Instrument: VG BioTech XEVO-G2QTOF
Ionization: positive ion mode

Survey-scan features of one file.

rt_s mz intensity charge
567 163.037 1.6e2 -
567 154.994 1.3e2 -
567 186.953 1.2e2 -
567 186.985 2.7e2 -
567 130.049 2.3e2 -
567 158.956 1.2e2 -
567 154.984 1.0e2 -
567 176.090 1.7e2 -
567 190.961 1.4e2 -
567 114.016 1.3e2 -
567 148.061 1.4e2 -
567 94.044 1.4e2 -
568 255.234 2.1e2 -
568 89.505 3.9e2 -
568 186.982 4.0e2 -
568 223.986 2.1e2 -
568 282.912 1.8e2 -
568 143.957 1.4e2 -
569 147.931 1.3e2 -
569 141.956 1.3e2 -
569 160.095 1.0e2 -
569 131.533 2.8e2 -
569 91.502 2.4e2 -
569 241.881 1.3e2 -
570 223.991 2.3e2 -
570 113.964 1.8e2 -
570 190.957 1.7e2 -
570 139.993 1.8e2 -
570 167.997 1.8e2 -
570 188.958 1.6e2 -
570 132.534 1.6e2 -
571 182.984 4.1e2 -
571 101.071 1.2e2 -
571 223.987 2.8e2 -
571 109.522 1.1e2 -
571 335.190 1.1e2 -
571 113.018 2.8e2 -
571 110.522 2.0e2 -
571 141.953 1.4e2 -
571 147.927 1.4e2 -
571 182.961 1.8e2 -
571 142.121 1.4e2 -
571 227.202 1.2e2 -
572 158.959 2.4e2 -
572 165.985 1.7e2 -
572 156.987 1.3e2 -
572 98.512 1.2e2 -
572 89.008 1.1e2 -
572 112.519 2.9e2 -
572 182.957 1.4e2 -
572 141.981 2.2e2 -
572 140.991 1.1e2 -
573 147.930 1.4e2 -
573 163.036 1.1e2 -
573 283.259 1.2e2 -
573 99.512 1.1e2 -
574 91.504 2.5e2 -
574 141.959 2.3e2 -
574 142.124 1.9e2 -
574 188.955 1.2e2 -
574 256.914 1.3e2 -
574 102.033 1.2e2 -
574 190.954 1.1e2 -
574 186.979 3.8e2 -
574 148.060 1.6e2 -
574 89.502 1.3e2 -
574 149.932 1.2e2 -
576 186.958 1.1e2 -
576 153.129 1.1e2 -
576 354.407 2.8e2 -
576 163.039 1.9e2 -
577 109.022 1.8e2 -
577 151.035 1.1e2 -
577 154.990 3.3e2 -
577 255.233 3.2e2 -
577 178.988 1.2e2 -
577 279.233 1.9e2 -
577 113.963 1.6e2 -
577 188.960 1.5e2 -
577 355.413 1.5e2 -
577 114.017 1.1e2 -
577 163.036 1.4e2 -
577 142.992 1.3e2 -
578 140.995 2.4e2 -
578 176.090 1.3e2 -
578 111.522 3.6e2 -
578 241.886 1.2e2 -
578 110.521 3.0e2 -
578 281.247 3.0e2 -
578 132.532 1.6e2 -
579 156.991 1.8e2 -
579 113.015 3.2e2 -
579 223.985 3.1e2 -
579 195.993 2.2e2 -
579 186.953 1.5e2 -
579 165.983 2.1e2 -
579 190.962 1.9e2 -
579 131.534 1.8e2 -
579 143.956 1.5e2 -
580 223.991 3.1e2 -
